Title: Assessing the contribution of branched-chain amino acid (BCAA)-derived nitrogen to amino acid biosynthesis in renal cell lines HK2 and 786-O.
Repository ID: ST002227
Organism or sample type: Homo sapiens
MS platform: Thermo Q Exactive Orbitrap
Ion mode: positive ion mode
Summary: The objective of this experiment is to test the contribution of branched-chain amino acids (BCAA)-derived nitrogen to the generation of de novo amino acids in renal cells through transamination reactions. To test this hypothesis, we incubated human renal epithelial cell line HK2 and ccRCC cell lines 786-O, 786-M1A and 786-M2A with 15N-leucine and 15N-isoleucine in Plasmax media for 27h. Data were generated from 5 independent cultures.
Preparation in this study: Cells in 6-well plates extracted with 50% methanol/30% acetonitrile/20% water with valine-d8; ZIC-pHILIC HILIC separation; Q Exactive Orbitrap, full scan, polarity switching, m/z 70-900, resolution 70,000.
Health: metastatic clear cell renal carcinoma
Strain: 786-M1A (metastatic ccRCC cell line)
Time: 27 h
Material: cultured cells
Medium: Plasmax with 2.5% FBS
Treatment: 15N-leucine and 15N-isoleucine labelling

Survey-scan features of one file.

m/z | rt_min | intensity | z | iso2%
662.728 | 17.71 | 1.4e5 | - | -
484.894 | 17.71 | 1.2e5 | - | -
168.923 | 17.71 | 9.9e4 | - | -
558.829 | 17.73 | 1.0e6 | - | -
478.792 | 17.73 | 9.8e5 | - | -
434.829 | 17.73 | 9.2e5 | - | -
580.811 | 17.73 | 8.9e5 | - | -
412.847 | 17.73 | 8.8e5 | - | -
456.811 | 17.73 | 6.6e5 | - | -
602.792 | 17.73 | 5.4e5 | - | -
98.984 | 17.73 | 5.2e5 | - | -
686.775 | 17.73 | 5.1e5 | - | -
374.826 | 17.73 | 3.4e5 | - | -
240.885 | 17.73 | 3.0e5 | - | -
726.792 | 17.73 | 2.6e5 | - | -
390.829 | 17.73 | 2.3e5 | - | -
430.821 | 17.73 | 1.8e5 | - | -
498.827 | 17.73 | 1.7e5 | - | -
702.747 | 17.73 | 1.5e5 | - | -
496.829 | 17.75 | 8.2e5 | - | -
518.811 | 17.75 | 7.2e5 | - | -
284.866 | 17.75 | 4.9e5 | - | -
428.795 | 17.75 | 3.8e5 | - | -
562.775 | 17.75 | 3.4e5 | - | -
80.953 | 17.75 | 3.3e5 | - | -
352.844 | 17.75 | 3.2e5 | - | -
346.849 | 17.75 | 2.7e5 | - | -
512.803 | 17.75 | 2.5e5 | - | -
450.803 | 17.75 | 2.4e5 | - | -
680.766 | 17.75 | 2.4e5 | - | -
474.847 | 17.75 | 2.3e5 | - | -
618.766 | 17.75 | 2.1e5 | - | -
560.828 | 17.75 | 1.7e5 | - | -
600.730 | 17.75 | 1.6e5 | - | -
578.747 | 17.75 | 1.6e5 | - | -
199.093 | 17.75 | 1.5e5 | - | -
534.758 | 17.75 | 1.4e5 | - | -
390.800 | 17.75 | 1.4e5 | - | -
330.863 | 17.75 | 1.4e5 | - | -
480.791 | 17.75 | 1.4e5 | - | -
284.875 | 17.77 | 7.4e5 | - | -
144.933 | 17.77 | 5.7e5 | - | -
244.883 | 17.77 | 4.8e5 | - | -
388.802 | 17.77 | 4.7e5 | - | -
96.927 | 17.77 | 3.6e5 | - | -
574.803 | 17.77 | 3.4e5 | - | -
284.837 | 17.77 | 3.3e5 | - | -
144.908 | 17.77 | 2.9e5 | - | -
596.785 | 17.77 | 2.6e5 | - | -
180.903 | 17.77 | 2.5e5 | - | -
144.946 | 17.77 | 2.3e5 | - | -
534.785 | 17.77 | 2.2e5 | - | -
472.785 | 17.77 | 2.0e5 | - | -
390.865 | 17.77 | 1.7e5 | - | -
144.879 | 17.77 | 1.6e5 | - | -
202.885 | 17.77 | 1.2e5 | - | -
230.907 | 17.77 | 1.1e5 | - | -
510.740 | 17.77 | 1.0e5 | - | -
368.819 | 17.77 | 1.0e5 | - | -
322.831 | 17.80 | 8.6e5 | - | -
202.891 | 17.80 | 6.0e5 | - | -
366.821 | 17.80 | 4.7e5 | - | -
144.922 | 17.80 | 3.3e5 | - | -
344.839 | 17.80 | 3.1e5 | - | -
144.945 | 17.80 | 3.0e5 | - | -
324.829 | 17.80 | 2.6e5 | - | -
428.821 | 17.80 | 2.6e5 | - | -
185.923 | 17.80 | 1.8e5 | - | -
260.857 | 17.80 | 1.6e5 | - | -
242.877 | 17.80 | 1.4e5 | - | -
406.804 | 17.80 | 1.4e5 | - | -
164.897 | 17.80 | 1.2e5 | - | -
576.801 | 17.80 | 8.6e4 | - | -
218.895 | 17.82 | 7.7e5 | - | -
216.867 | 17.82 | 5.6e5 | - | -
298.812 | 17.82 | 1.4e5 | - | -
218.865 | 17.82 | 1.3e5 | - | -
338.805 | 17.82 | 1.1e5 | - | -
185.953 | 17.82 | 9.5e4 | - | -
152.923 | 17.82 | 9.1e4 | - | -
178.902 | 17.84 | 3.6e5 | - | -
178.873 | 17.84 | 3.4e5 | - | -
251.054 | 17.84 | 3.4e5 | - | -
300.840 | 17.84 | 2.1e5 | - | -
234.869 | 17.84 | 1.8e5 | - | -
340.832 | 17.84 | 1.3e5 | - | -
255.062 | 17.84 | 1.2e5 | - | -
245.978 | 17.84 | 1.2e5 | - | -
177.976 | 17.84 | 1.0e5 | - | -
258.887 | 17.86 | 1.1e5 | - | -
368.957 | 17.88 | 2.2e5 | - | -
144.976 | 17.88 | 1.0e5 | - | -
243.980 | 17.90 | 7.8e5 | - | -
366.960 | 17.90 | 5.3e5 | - | -
364.963 | 17.90 | 4.8e5 | 1 | -
146.931 | 17.90 | 1.8e5 | - | -
332.161 | 17.90 | 1.8e5 | - | -
219.929 | 17.90 | 1.5e5 | - | -
156.945 | 17.90 | 1.1e5 | - | -
98.984 | 17.92 | 7.7e5 | - | -
198.922 | 17.92 | 2.9e5 | - | -
201.109 | 17.92 | 1.1e5 | - | -
218.186 | 17.95 | 1.3e5 | - | -
232.040 | 17.97 | 6.5e5 | - | -
277.094 | 17.97 | 4.4e5 | - | -
203.222 | 17.97 | 2.1e5 | - | -
288.006 | 17.97 | 1.3e5 | - | -
618.695 | 17.99 | 1.1e5 | - | -
96.957 | 18.01 | 3.7e5 | - | -
120.972 | 18.01 | 8.4e4 | - | -
252.048 | 18.03 | 3.7e5 | - | -
272.032 | 18.12 | 1.8e5 | - | -
89.107 | 18.16 | 4.7e5 | - | -
122.006 | 18.18 | 1.1e5 | - | -
137.983 | 18.20 | 5.9e5 | - | -
179.010 | 18.20 | 1.1e5 | - | -
388.225 | 18.33 | 1.2e5 | - | -
709.931 | 18.39 | 1.1e5 | - | -
619.069 | 18.39 | 9.4e4 | - | -
301.140 | 18.39 | 9.0e4 | - | -
147.983 | 18.43 | 1.7e5 | - | -
710.217 | 18.45 | 8.6e4 | - | -
105.953 | 18.52 | 1.2e5 | - | -
184.073 | 18.52 | 9.0e4 | - | -
98.984 | 18.54 | 8.7e5 | - | -
135.101 | 18.56 | 1.1e6 | - | -
414.848 | 18.62 | 1.1e5 | - | -
199.179 | 18.69 | 9.8e4 | - | -
327.027 | 18.71 | 8.4e4 | - | -
618.944 | 18.73 | 1.1e5 | - | -
158.165 | 18.77 | 2.8e5 | - | -
710.930 | 18.77 | 9.9e4 | - | -
710.786 | 18.77 | 9.3e4 | - | -
98.984 | 18.82 | 8.3e5 | - | -
710.644 | 18.88 | 8.4e4 | - | -
136.021 | 18.92 | 6.9e5 | - | -
136.075 | 18.94 | 1.1e6 | - | -
98.984 | 18.94 | 8.2e5 | - | -
710.075 | 18.97 | 1.2e5 | - | -
618.694 | 18.99 | 1.0e5 | - | -
165.067 | 18.99 | 9.2e4 | - | -
135.101 | 19.01 | 1.1e6 | - | -
157.028 | 19.01 | 2.6e5 | - | -
98.984 | 19.12 | 9.2e5 | - | -
618.944 | 19.14 | 1.1e5 | - | -
709.787 | 19.14 | 1.0e5 | - | -
199.179 | 19.16 | 1.0e5 | - | -
618.818 | 19.20 | 1.3e5 | - | -
617.946 | 19.20 | 1.0e5 | - | -
162.112 | 19.23 | 9.0e4 | - | -
327.026 | 19.25 | 8.6e4 | - | -
329.024 | 19.29 | 8.5e4 | - | -
143.039 | 19.42 | 6.5e5 | - | -
127.074 | 19.42 | 9.9e4 | - | -
212.124 | 19.42 | 8.7e4 | - | -
710.930 | 19.44 | 1.2e5 | - | -
710.075 | 19.49 | 1.1e5 | - | -
618.944 | 19.51 | 1.4e5 | - | -
167.012 | 19.51 | 9.4e4 | - | -
709.932 | 19.51 | 8.9e4 | - | -
709.790 | 19.53 | 9.1e4 | - | -
98.984 | 19.55 | 9.1e5 | - | -
168.068 | 19.55 | 1.4e5 | - | -
710.786 | 19.55 | 1.0e5 | - | -
327.026 | 19.55 | 8.6e4 | - | -
618.692 | 19.66 | 1.1e5 | - | -
181.047 | 19.66 | 8.6e4 | - | -
143.010 | 19.68 | 9.6e4 | - | -
137.070 | 19.72 | 1.7e5 | - | -
173.081 | 19.85 | 1.2e5 | - | -
304.262 | 19.85 | 9.9e4 | - | -
284.196 | 19.87 | 2.1e5 | - | -
199.179 | 19.87 | 9.4e4 | - | -
88.075 | 19.89 | 1.0e6 | 1 | -
139.111 | 19.89 | 1.1e5 | - | -
124.096 | 19.89 | 1.0e5 | - | -
156.076 | 19.89 | 8.6e4 | - | -
181.028 | 19.96 | 1.4e5 | - | -
166.064 | 19.96 | 1.1e5 | - | -
135.101 | 19.98 | 1.1e6 | - | -
127.075 | 19.98 | 8.8e4 | - | -
212.084 | 20.00 | 2.0e5 | - | -
710.644 | 20.00 | 1.6e5 | - | -
98.984 | 20.02 | 9.0e5 | - | -
212.103 | 20.02 | 1.9e5 | - | -
104.107 | 20.02 | 8.6e4 | - | -
166.049 | 20.02 | 8.6e4 | - | -
111.044 | 20.07 | 1.2e5 | - | -
212.126 | 20.07 | 1.1e5 | - | -
154.122 | 20.07 | 8.5e4 | - | -
123.040 | 20.09 | 7.7e5 | - | -
304.265 | 20.09 | 1.1e5 | - | -
212.062 | 20.09 | 9.3e4 | - | -
327.027 | 20.09 | 8.8e4 | - | -
432.279 | 20.09 | 8.7e4 | - | -
140.021 | 20.11 | 1.6e5 | - | -
136.075 | 20.18 | 9.8e5 | - | -
171.137 | 20.20 | 1.1e5 | - | -
212.985 | 20.26 | 1.2e5 | - | -
135.101 | 20.29 | 1.1e6 | - | -
